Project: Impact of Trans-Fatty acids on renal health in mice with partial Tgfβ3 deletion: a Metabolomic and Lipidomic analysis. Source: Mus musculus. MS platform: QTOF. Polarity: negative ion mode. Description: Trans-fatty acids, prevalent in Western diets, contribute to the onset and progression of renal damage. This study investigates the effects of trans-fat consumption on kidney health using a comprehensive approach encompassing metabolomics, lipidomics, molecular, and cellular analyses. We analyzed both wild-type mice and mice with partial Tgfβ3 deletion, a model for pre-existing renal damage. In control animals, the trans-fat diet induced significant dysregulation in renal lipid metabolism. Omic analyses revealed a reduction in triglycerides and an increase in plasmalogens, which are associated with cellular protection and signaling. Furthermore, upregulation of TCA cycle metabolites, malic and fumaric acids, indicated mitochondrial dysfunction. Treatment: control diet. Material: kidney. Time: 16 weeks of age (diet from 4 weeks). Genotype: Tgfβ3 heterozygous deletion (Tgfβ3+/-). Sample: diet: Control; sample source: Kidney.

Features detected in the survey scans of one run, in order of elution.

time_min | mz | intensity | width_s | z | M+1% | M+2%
21.65 | 269.131 | 8.8e2 | 35 | - | - | -
21.66 | 306.916 | 1.0e3 | 17 | - | - | -
21.68 | 116.986 | 1.1e3 | 15 | - | - | -
21.68 | 412.973 | 9.1e2 | 10 | - | - | -
21.68 | 1088.923 | 8.9e2 | 91 | - | - | -
21.70 | 147.941 | 1.0e3 | 18 | - | - | -
21.70 | 172.868 | 9.6e2 | 44 | - | - | -
21.71 | 178.951 | 1.2e3 | 128 | - | - | -
21.73 | 488.830 | 1.1e3 | 441 | - | - | -
21.73 | 129.946 | 9.5e2 | 11 | - | - | -
21.73 | 95.953 | 9.0e2 | 22 | - | - | -
21.75 | 170.871 | 1.0e3 | 7 | - | - | -
21.76 | 266.151 | 1.0e3 | 31 | - | - | -
21.76 | 174.997 | 9.1e2 | 27 | - | - | -
21.80 | 524.976 | 1.3e3 | 121 | - | - | -
21.80 | 143.937 | 1.1e3 | 27 | - | - | -
21.81 | 129.941 | 1.1e3 | 7 | - | - | -
21.81 | 1265.177 | 8.8e2 | 99 | - | - | -
21.81 | 371.900 | 8.8e2 | 12 | - | - | -
21.85 | 250.144 | 1.1e3 | 36 | - | - | -
21.86 | 650.866 | 9.4e2 | 103 | - | - | -
21.88 | 592.836 | 9.8e2 | 8 | - | - | -
21.88 | 137.900 | 9.6e2 | 46 | - | - | -
21.90 | 322.892 | 1.0e3 | 10 | - | - | -
21.90 | 165.938 | 9.2e2 | 48 | - | - | -
21.93 | 1272.208 | 1.0e3 | 151 | 1 | 113 | 109
21.95 | 135.911 | 2.1e3 | 46 | - | - | -
21.95 | 233.945 | 1.1e3 | 46 | - | - | -
21.96 | 289.936 | 1.2e3 | 91 | - | - | -
21.98 | 365.889 | 1.1e3 | 58 | - | - | -
22.00 | 796.960 | 1.2e3 | 719 | - | - | -
22.00 | 203.941 | 1.2e3 | 55 | - | - | -
22.00 | 94.919 | 1.1e3 | 137 | - | - | -
22.00 | 129.936 | 1.1e3 | 25 | - | - | -
22.01 | 388.875 | 1.0e3 | 52 | - | - | -
22.03 | 138.906 | 1.0e3 | 61 | - | - | -
22.03 | 148.956 | 1.0e3 | 26 | - | - | -
22.06 | 322.890 | 1.2e3 | 17 | - | - | -
22.08 | 268.982 | 1.1e3 | 24 | - | - | -
22.10 | 308.979 | 9.8e2 | 33 | - | - | -
22.10 | 576.863 | 9.4e2 | 33 | - | - | -
22.11 | 148.952 | 1.0e3 | 11 | - | - | -
22.11 | 654.981 | 9.3e2 | 93 | - | - | -
22.13 | 182.898 | 8.8e2 | 40 | - | - | -
22.15 | 222.950 | 1.0e3 | 51 | - | - | -
22.15 | 404.978 | 9.1e2 | 55 | - | - | -
22.16 | 622.958 | 1.7e3 | 555 | - | - | -
22.20 | 1264.179 | 1.0e3 | 144 | - | - | -
22.20 | 270.979 | 9.5e2 | 34 | - | - | -
22.20 | 329.030 | 9.0e2 | 11 | - | - | -
22.20 | 291.885 | 8.8e2 | 58 | - | - | -
22.21 | 180.913 | 1.4e3 | 7 | - | - | -
22.23 | 160.988 | 2.9e3 | 77 | - | - | -
22.23 | 204.982 | 2.5e3 | 15 | - | - | -
22.23 | 170.988 | 2.3e3 | 66 | - | - | -
22.23 | 231.932 | 1.4e3 | 166 | - | - | -
22.25 | 129.868 | 9.1e2 | 28 | - | - | -
22.26 | 398.883 | 8.9e2 | 28 | - | - | -
22.28 | 202.940 | 1.6e3 | 39 | - | - | -
22.28 | 137.904 | 1.1e3 | 9 | - | - | -
22.28 | 233.945 | 1.1e3 | 28 | - | - | -
22.33 | 117.936 | 9.9e2 | 49 | - | - | -
22.35 | 178.977 | 1.3e3 | 14 | - | - | -
22.36 | 572.961 | 1.7e3 | 193 | - | - | -
22.36 | 306.914 | 1.0e3 | 36 | - | - | -
22.38 | 796.740 | 1.2e3 | 18 | 1 | 54 | -
22.38 | 303.912 | 1.1e3 | 43 | - | - | -
22.38 | 217.952 | 9.2e2 | 80 | - | - | -
22.40 | 269.131 | 9.4e2 | 15 | - | - | -
22.40 | 93.919 | 9.0e2 | 9 | - | - | -
22.41 | 374.987 | 1.2e3 | 101 | - | - | -
22.41 | 1024.943 | 9.2e2 | 52 | - | - | -
22.43 | 1140.932 | 9.3e2 | 10 | - | - | -
22.45 | 94.995 | 1.6e3 | 133 | - | - | -
22.45 | 148.954 | 1.2e3 | 48 | - | - | -
22.45 | 340.984 | 9.5e2 | 93 | - | - | -
22.46 | 696.968 | 1.4e3 | 170 | - | - | -
22.46 | 560.977 | 1.0e3 | 105 | - | - | -
22.48 | 244.985 | 3.2e3 | 120 | - | - | -
22.48 | 135.911 | 2.0e3 | 44 | - | - | -
22.48 | 139.006 | 9.7e2 | 32 | - | - | -
22.50 | 130.944 | 3.7e3 | 737 | - | - | -
22.50 | 135.903 | 2.5e3 | 180 | - | - | -
22.50 | 118.980 | 1.2e3 | 60 | - | - | -
22.50 | 143.937 | 1.2e3 | 33 | - | - | -
22.50 | 94.919 | 1.1e3 | 29 | - | - | -
22.51 | 179.903 | 1.1e3 | 37 | - | - | -
22.51 | 265.971 | 1.1e3 | 141 | - | - | -
22.51 | 404.981 | 1.0e3 | 66 | - | - | -
22.53 | 129.936 | 1.1e3 | 17 | - | - | -
22.53 | 158.939 | 1.1e3 | 115 | - | - | -
22.55 | 219.932 | 1.4e3 | 87 | - | - | -
22.55 | 152.898 | 9.8e2 | 28 | - | - | -
22.55 | 774.957 | 9.4e2 | 9 | - | - | -
22.56 | 840.954 | 1.8e3 | 201 | - | - | -
22.56 | 303.912 | 1.5e3 | 13 | - | - | -
22.56 | 472.968 | 1.4e3 | 224 | - | - | -
22.56 | 574.970 | 1.2e3 | 159 | - | - | -
22.56 | 131.968 | 1.1e3 | 59 | - | - | -
22.56 | 334.867 | 8.9e2 | 8 | - | - | -
22.58 | 93.035 | 2.4e3 | 85 | - | - | -
22.58 | 293.987 | 1.8e3 | 331 | - | - | -
22.58 | 129.945 | 1.5e3 | 46 | - | - | -
22.58 | 188.947 | 1.4e3 | 14 | - | - | -
22.58 | 178.992 | 1.2e3 | 144 | - | - | -
22.58 | 387.877 | 9.5e2 | 13 | - | - | -
22.60 | 104.996 | 1.2e3 | 107 | - | - | -
22.60 | 224.997 | 9.5e2 | 43 | - | - | -
22.61 | 178.977 | 1.2e3 | 12 | - | - | -
22.61 | 128.997 | 1.1e3 | 12 | - | - | -
22.61 | 118.943 | 1.0e3 | 62 | - | - | -
22.63 | 510.981 | 1.0e3 | 96 | - | - | -
22.65 | 740.960 | 1.5e3 | 137 | - | - | -
22.65 | 157.931 | 1.2e3 | 68 | - | - | -
22.65 | 143.940 | 1.1e3 | 5 | - | - | -
22.65 | 412.975 | 1.1e3 | 53 | - | - | -
22.65 | 146.987 | 9.3e2 | 6 | - | - | -
22.66 | 181.992 | 1.7e3 | 106 | - | - | -
22.66 | 640.967 | 1.1e3 | 203 | - | - | -
22.66 | 526.976 | 9.9e2 | 11 | - | - | -
22.66 | 174.933 | 9.1e2 | 41 | - | - | -
22.68 | 306.859 | 1.3e3 | 144 | - | - | -
22.68 | 303.913 | 1.2e3 | 92 | - | - | -
22.68 | 590.969 | 1.0e3 | 80 | - | - | -
22.68 | 148.917 | 9.7e2 | 14 | - | - | -
22.68 | 312.985 | 8.8e2 | 16 | - | - | -
22.70 | 147.940 | 1.2e3 | 65 | - | - | -
22.70 | 174.997 | 1.1e3 | 69 | - | - | -
22.70 | 236.977 | 1.0e3 | 49 | - | - | -
22.70 | 460.986 | 9.4e2 | 33 | - | - | -
22.70 | 308.980 | 9.1e2 | 20 | - | - | -
22.71 | 263.868 | 1.2e3 | 195 | - | - | -
22.71 | 746.964 | 1.0e3 | 211 | - | - | -
22.71 | 646.971 | 1.0e3 | 93 | - | - | -
22.73 | 378.981 | 2.4e3 | 239 | - | - | -
22.73 | 612.957 | 2.3e3 | 109 | - | - | -
22.73 | 275.904 | 1.5e3 | 134 | - | - | -
22.73 | 324.992 | 9.4e2 | 43 | - | - | -
22.73 | 174.908 | 9.3e2 | 73 | - | - | -
22.73 | 676.966 | 8.8e2 | 80 | - | - | -
22.75 | 712.950 | 2.0e3 | 136 | - | - | -
22.75 | 812.942 | 1.9e3 | 119 | - | - | -
22.75 | 424.984 | 1.1e3 | 163 | - | - | -
22.75 | 576.973 | 1.1e3 | 121 | - | - | -
22.75 | 269.131 | 9.8e2 | 92 | - | - | -
22.75 | 199.899 | 8.8e2 | 48 | - | - | -
22.75 | 660.822 | 8.8e2 | 41 | - | - | -
22.75 | 1348.225 | 8.8e2 | 65 | - | - | -
22.76 | 631.963 | 3.4e3 | 507 | - | - | -
22.76 | 512.967 | 1.9e3 | 127 | - | - | -
22.76 | 962.933 | 1.2e3 | 335 | - | - | -
22.76 | 233.942 | 1.0e3 | 20 | - | - | -
22.78 | 794.622 | 3.6e3 | 12 | 1 | 55 | 20
22.78 | 662.953 | 2.5e3 | 76 | - | - | -
22.78 | 562.962 | 2.3e3 | 111 | - | - | -
22.78 | 722.951 | 1.8e3 | 264 | - | - | -
22.78 | 690.963 | 1.4e3 | 119 | - | - | -
22.78 | 628.964 | 1.3e3 | 137 | - | - | -
22.78 | 412.969 | 1.3e3 | 15 | - | - | -
22.78 | 89.025 | 9.4e2 | 10 | - | - | -
22.78 | 203.954 | 9.2e2 | 11 | - | - | -
22.78 | 137.900 | 8.9e2 | 42 | - | - | -
22.80 | 762.945 | 2.0e3 | 99 | - | - | -
22.80 | 528.972 | 1.4e3 | 210 | - | - | -
22.80 | 674.959 | 1.1e3 | 314 | - | - | -
22.80 | 246.936 | 9.6e2 | 7 | - | - | -
22.81 | 319.889 | 2.7e3 | 652 | - | - | -
22.81 | 862.939 | 1.5e3 | 108 | - | - | -
22.81 | 304.983 | 1.5e3 | 72 | - | - | -
22.81 | 578.968 | 1.3e3 | 209 | - | - | -
22.81 | 1012.928 | 1.2e3 | 44 | - | - | -
22.81 | 754.975 | 1.2e3 | 473 | - | - | -
22.81 | 157.932 | 1.1e3 | 16 | - | - | -
22.83 | 131.951 | 2.6e3 | 623 | - | - | -
22.83 | 428.977 | 2.1e3 | 226 | - | - | -
22.83 | 462.969 | 1.8e3 | 101 | - | - | -
22.83 | 522.965 | 1.7e3 | 213 | - | - | -
22.83 | 500.976 | 1.4e3 | 154 | - | - | -
22.83 | 130.888 | 1.3e3 | 133 | - | - | -
22.83 | 318.979 | 1.0e3 | 28 | - | - | -
22.83 | 340.984 | 9.3e2 | 37 | - | - | -
22.85 | 178.954 | 8.9e2 | 10 | - | - | -
22.86 | 231.989 | 3.7e3 | 155 | - | - | -
22.86 | 695.959 | 3.4e3 | 582 | - | - | -
22.86 | 626.969 | 1.1e3 | 61 | - | - | -
22.86 | 186.979 | 1.1e3 | 64 | - | - | -
22.86 | 188.933 | 1.0e3 | 6 | - | - | -
22.86 | 129.868 | 1.0e3 | 33 | - | - | -
22.86 | 324.885 | 9.2e2 | 8 | - | - | -
22.88 | 600.969 | 2.5e3 | 469 | - | - | -
22.88 | 474.978 | 1.3e3 | 181 | - | - | -
22.88 | 94.919 | 1.2e3 | 67 | - | - | -
22.90 | 550.972 | 2.5e3 | 106 | - | - | -
22.90 | 678.961 | 1.2e3 | 443 | - | - | -
22.90 | 173.909 | 9.6e2 | 30 | - | - | -
22.91 | 940.947 | 1.6e3 | 657 | - | - | -
22.91 | 264.999 | 1.2e3 | 173 | - | - | -
22.93 | 160.976 | 1.9e3 | 19 | - | - | -
22.93 | 524.974 | 1.4e3 | 490 | - | - | -
22.95 | 135.905 | 2.0e3 | 12 | - | - | -
22.95 | 188.945 | 1.4e3 | 15 | - | - | -
22.95 | 354.980 | 1.1e3 | 86 | - | - | -
22.95 | 1024.934 | 1.0e3 | 44 | - | - | -
22.95 | 704.977 | 1.0e3 | 295 | - | - | -
22.95 | 335.862 | 1.0e3 | 142 | - | - | -
22.96 | 172.991 | 3.2e3 | 113 | - | - | -
22.96 | 160.988 | 3.1e3 | 64 | - | - | -
22.96 | 645.962 | 2.9e3 | 278 | - | - | -
22.96 | 545.969 | 1.5e3 | 128 | - | - | -
22.96 | 374.956 | 1.1e3 | 30 | - | - | -
22.96 | 270.980 | 1.1e3 | 58 | - | - | -
22.96 | 473.285 | 9.3e2 | 56 | - | - | -
22.96 | 272.958 | 8.8e2 | 12 | - | - | -
22.98 | 120.991 | 1.3e3 | 53 | - | - | -
22.98 | 728.958 | 1.0e3 | 184 | - | - | -
23.00 | 131.996 | 1.7e3 | 75 | - | - | -
23.00 | 790.957 | 1.6e3 | 185 | - | - | -
23.00 | 200.986 | 1.1e3 | 90 | - | - | -
23.05 | 595.966 | 2.3e3 | 225 | - | - | -
23.05 | 846.957 | 1.1e3 | 616 | - | - | -
23.05 | 726.964 | 9.7e2 | 45 | - | - | -
23.06 | 422.971 | 1.6e3 | 137 | - | - | -
23.06 | 804.972 | 1.1e3 | 526 | - | - | -
23.06 | 624.964 | 1.1e3 | 173 | - | - | -
23.08 | 151.896 | 1.3e3 | 140 | - | - | -
23.08 | 450.978 | 9.2e2 | 75 | - | - | -
23.10 | 262.860 | 2.1e3 | 457 | - | - | -
23.10 | 135.911 | 1.5e3 | 19 | - | - | -
23.10 | 447.974 | 9.1e2 | 63 | - | - | -
23.11 | 180.901 | 2.2e3 | 8 | - | - | -
23.11 | 822.944 | 1.7e3 | 565 | - | - | -
23.11 | 236.930 | 9.1e2 | 8 | - | - | -
23.13 | 296.990 | 1.6e3 | 154 | - | - | -
23.13 | 538.963 | 1.0e3 | 93 | - | - | -
23.16 | 672.955 | 1.7e3 | 438 | - | - | -
23.16 | 890.950 | 1.6e3 | 671 | - | - | -
23.16 | 437.815 | 1.0e3 | 26 | - | - | -
23.18 | 158.000 | 9.6e2 | 45 | - | - | -
23.18 | 778.955 | 9.3e2 | 148 | - | - | -
23.18 | 144.923 | 8.9e2 | 11 | - | - | -
23.20 | 94.981 | 1.5e3 | 135 | - | - | -
23.20 | 146.987 | 9.0e2 | 23 | - | - | -
23.21 | 182.898 | 1.3e3 | 151 | - | - | -
23.21 | 143.937 | 1.2e3 | 58 | - | - | -
23.23 | 219.966 | 1.2e3 | 33 | - | - | -
23.23 | 179.903 | 1.0e3 | 26 | - | - | -
23.23 | 946.949 | 9.9e2 | 40 | - | - | -
23.23 | 118.942 | 9.2e2 | 19 | - | - | -
23.23 | 560.978 | 8.8e2 | 11 | - | - | -
23.25 | 236.977 | 1.1e3 | 14 | - | - | -
23.25 | 140.980 | 9.0e2 | 10 | - | - | -
23.26 | 724.955 | 1.1e3 | 501 | - | - | -
23.26 | 592.836 | 9.1e2 | 109 | - | - | -
23.28 | 233.945 | 1.1e3 | 46 | - | - | -
23.28 | 236.927 | 9.0e2 | 6 | - | - | -
23.30 | 372.974 | 1.3e3 | 214 | - | - | -
23.30 | 754.075 | 9.1e2 | 20 | - | - | -
23.31 | 158.939 | 1.1e3 | 60 | - | - | -
23.31 | 95.952 | 1.1e3 | 63 | - | - | -
23.31 | 458.866 | 8.8e2 | 6 | - | - | -
23.33 | 129.937 | 1.3e3 | 96 | - | - | -
23.33 | 148.954 | 1.1e3 | 25 | - | - | -
23.33 | 222.949 | 1.1e3 | 41 | - | - | -
23.33 | 256.894 | 9.1e2 | 45 | - | - | -
23.33 | 291.885 | 9.0e2 | 33 | - | - | -
23.35 | 854.968 | 1.2e3 | 723 | - | - | -
23.36 | 188.943 | 1.4e3 | 16 | - | - | -
23.36 | 157.999 | 8.9e2 | 11 | - | - | -
23.38 | 160.976 | 2.2e3 | 17 | - | - | -
23.38 | 375.844 | 1.3e3 | 320 | - | - | -
23.41 | 328.983 | 2.9e3 | 270 | - | - | -
23.43 | 366.905 | 8.8e2 | 101 | - | - | -
23.45 | 191.948 | 2.5e3 | 714 | - | - | -
23.45 | 129.867 | 1.1e3 | 11 | - | - | -
23.45 | 173.910 | 8.8e2 | 13 | - | - | -
23.46 | 254.935 | 1.5e3 | 54 | - | - | -
23.46 | 324.887 | 1.3e3 | 196 | - | - | -
23.46 | 236.930 | 9.2e2 | 11 | - | - | -
23.46 | 117.936 | 9.2e2 | 6 | - | - | -
23.48 | 135.911 | 1.7e3 | 19 | - | - | -
23.50 | 272.958 | 8.9e2 | 12 | - | - | -
23.51 | 151.896 | 1.2e3 | 33 | - | - | -
23.53 | 178.977 | 1.2e3 | 13 | - | - | -
23.58 | 180.915 | 1.2e3 | 10 | - | - | -
23.58 | 148.917 | 9.3e2 | 82 | - | - | -
23.60 | 806.980 | 1.1e3 | 271 | - | - | -
23.60 | 374.956 | 1.1e3 | 28 | - | - | -
23.60 | 103.950 | 9.3e2 | 31 | - | - | -
23.61 | 233.942 | 1.0e3 | 36 | - | - | -
23.61 | 225.897 | 9.3e2 | 19 | - | - | -
23.63 | 114.949 | 1.1e3 | 173 | - | - | -
23.63 | 157.999 | 9.1e2 | 13 | - | - | -
23.65 | 266.151 | 9.6e2 | 65 | - | - | -
23.65 | 191.931 | 9.3e2 | 4 | - | - | -
23.65 | 89.025 | 8.8e2 | 35 | - | - | -
23.70 | 98.939 | 1.5e3 | 539 | - | - | -
23.71 | 160.977 | 1.8e3 | 8 | - | - | -
23.71 | 291.886 | 9.3e2 | 8 | - | - | -
23.75 | 421.839 | 9.4e2 | 21 | - | - | -
23.76 | 305.918 | 9.2e2 | 13 | - | - | -
23.78 | 152.901 | 1.1e3 | 86 | - | - | -
23.78 | 263.869 | 9.0e2 | 24 | - | - | -
23.81 | 398.885 | 1.2e3 | 223 | - | - | -
23.81 | 119.946 | 9.3e2 | 7 | - | - | -
23.83 | 272.959 | 1.1e3 | 40 | - | - | -
23.85 | 254.934 | 1.5e3 | 27 | - | - | -
23.86 | 143.941 | 1.1e3 | 11 | - | - | -
23.88 | 270.979 | 9.8e2 | 8 | - | - | -
23.88 | 1024.943 | 9.7e2 | 50 | - | - | -
23.90 | 393.172 | 1.8e3 | 359 | - | - | -
23.91 | 330.897 | 1.3e3 | 225 | - | - | -
23.93 | 105.014 | 9.5e2 | 17 | - | - | -
23.95 | 220.981 | 1.4e3 | 9 | - | - | -
23.95 | 104.996 | 1.0e3 | 30 | - | - | -
23.96 | 180.900 | 1.7e3 | 8 | - | - | -
23.96 | 217.952 | 1.1e3 | 75 | - | - | -
24.01 | 188.947 | 2.0e3 | 49 | - | - | -
24.01 | 178.993 | 1.0e3 | 84 | - | - | -
24.03 | 734.824 | 1.1e3 | 141 | - | - | -
24.05 | 160.986 | 3.0e3 | 35 | - | - | -
24.05 | 180.903 | 2.2e3 | 23 | - | - | -
24.05 | 188.933 | 1.0e3 | 11 | - | - | -
24.06 | 173.871 | 2.1e3 | 673 | - | - | -
24.08 | 322.889 | 1.4e3 | 129 | - | - | -
24.08 | 178.953 | 1.3e3 | 67 | - | - | -
24.08 | 260.916 | 1.1e3 | 28 | - | - | -
24.10 | 778.954 | 8.9e2 | 16 | - | - | -
24.11 | 160.977 | 2.2e3 | 24 | - | - | -
24.11 | 152.899 | 9.4e2 | 19 | - | - | -
24.13 | 104.955 | 9.2e2 | 36 | - | - | -
24.16 | 157.931 | 9.2e2 | 101 | - | - | -
24.18 | 530.866 | 9.6e2 | 123 | - | - | -
24.18 | 131.969 | 9.5e2 | 49 | - | - | -
24.20 | 92.903 | 1.2e3 | 79 | - | - | -
24.21 | 297.901 | 8.8e2 | 22 | - | - | -
24.23 | 227.967 | 9.8e2 | 10 | - | - | -
24.23 | 411.880 | 8.9e2 | 20 | - | - | -
24.25 | 141.889 | 9.1e2 | 35 | - | - | -
24.25 | 354.979 | 8.9e2 | 17 | - | - | -
24.30 | 462.878 | 1.4e3 | 145 | - | - | -
24.30 | 104.996 | 1.1e3 | 29 | - | - | -
24.30 | 123.006 | 9.9e2 | 22 | - | - | -
24.33 | 263.867 | 1.0e3 | 18 | - | - | -
24.33 | 165.979 | 9.2e2 | 37 | - | - | -
24.35 | 180.913 | 1.5e3 | 8 | - | - | -
24.35 | 94.981 | 1.2e3 | 130 | - | - | -
24.36 | 203.941 | 1.7e3 | 116 | - | - | -
24.36 | 254.932 | 1.2e3 | 33 | - | - | -
24.38 | 375.951 | 1.1e3 | 10 | - | - | -
24.40 | 606.038 | 9.8e2 | 8 | - | - | -
24.40 | 308.908 | 9.1e2 | 19 | - | - | -
24.40 | 328.956 | 8.9e2 | 14 | - | - | -
24.43 | 151.896 | 1.0e3 | 60 | - | - | -
24.45 | 180.900 | 2.3e3 | 32 | - | - | -
24.46 | 145.896 | 1.9e3 | 293 | - | - | -
24.46 | 231.932 | 1.6e3 | 295 | - | - | -
24.48 | 269.130 | 1.3e3 | 45 | - | - | -
24.48 | 130.888 | 1.0e3 | 46 | - | - | -
24.50 | 1000.942 | 1.1e3 | 845 | - | - | -
24.50 | 146.986 | 9.2e2 | 17 | - | - | -
24.51 | 129.938 | 1.2e3 | 42 | - | - | -
24.51 | 188.933 | 1.1e3 | 9 | - | - | -
24.53 | 137.901 | 1.1e3 | 79 | - | - | -
24.55 | 128.933 | 1.4e3 | 773 | - | - | -
24.55 | 728.809 | 8.8e2 | 41 | - | - | -
24.56 | 446.905 | 2.1e3 | 420 | - | - | -
24.56 | 660.822 | 1.1e3 | 355 | - | - | -
24.56 | 178.977 | 9.3e2 | 10 | - | - | -
24.58 | 95.953 | 1.2e3 | 65 | - | - | -
24.58 | 718.853 | 1.0e3 | 260 | - | - | -
24.58 | 191.930 | 9.2e2 | 10 | - | - | -
24.61 | 219.966 | 1.0e3 | 52 | - | - | -
24.61 | 103.950 | 1.0e3 | 37 | - | - | -
24.63 | 246.936 | 9.8e2 | 37 | - | - | -
24.63 | 464.877 | 8.9e2 | 15 | - | - | -
24.66 | 130.888 | 1.2e3 | 36 | - | - | -
24.66 | 152.901 | 1.2e3 | 46 | - | - | -
24.66 | 174.997 | 8.8e2 | 24 | - | - | -
24.70 | 188.947 | 1.6e3 | 52 | - | - | -
24.70 | 254.935 | 1.2e3 | 12 | - | - | -
24.70 | 170.911 | 1.0e3 | 43 | - | - | -
24.71 | 303.911 | 1.2e3 | 41 | - | - | -
24.71 | 324.886 | 1.1e3 | 8 | - | - | -
24.71 | 532.018 | 9.3e2 | 15 | - | - | -
24.73 | 598.852 | 1.2e3 | 457 | - | - | -
24.73 | 328.955 | 1.1e3 | 11 | - | - | -
24.73 | 89.025 | 9.4e2 | 19 | - | - | -
24.73 | 385.980 | 9.2e2 | 11 | - | - | -
24.75 | 654.980 | 8.9e2 | 54 | - | - | -
24.76 | 291.884 | 9.5e2 | 26 | - | - | -
24.76 | 260.916 | 9.2e2 | 49 | - | - | -
24.76 | 104.957 | 8.8e2 | 24 | - | - | -
24.78 | 299.933 | 9.4e2 | 11 | - | - | -
24.81 | 376.927 | 1.1e3 | 40 | - | - | -
24.81 | 1024.941 | 1.0e3 | 42 | - | - | -
24.83 | 180.900 | 1.8e3 | 9 | - | - | -
24.83 | 148.954 | 1.3e3 | 110 | - | - | -
24.83 | 188.933 | 1.1e3 | 8 | - | - | -
24.83 | 397.227 | 1.0e3 | 23 | - | - | -
24.83 | 272.959 | 9.9e2 | 68 | - | - | -
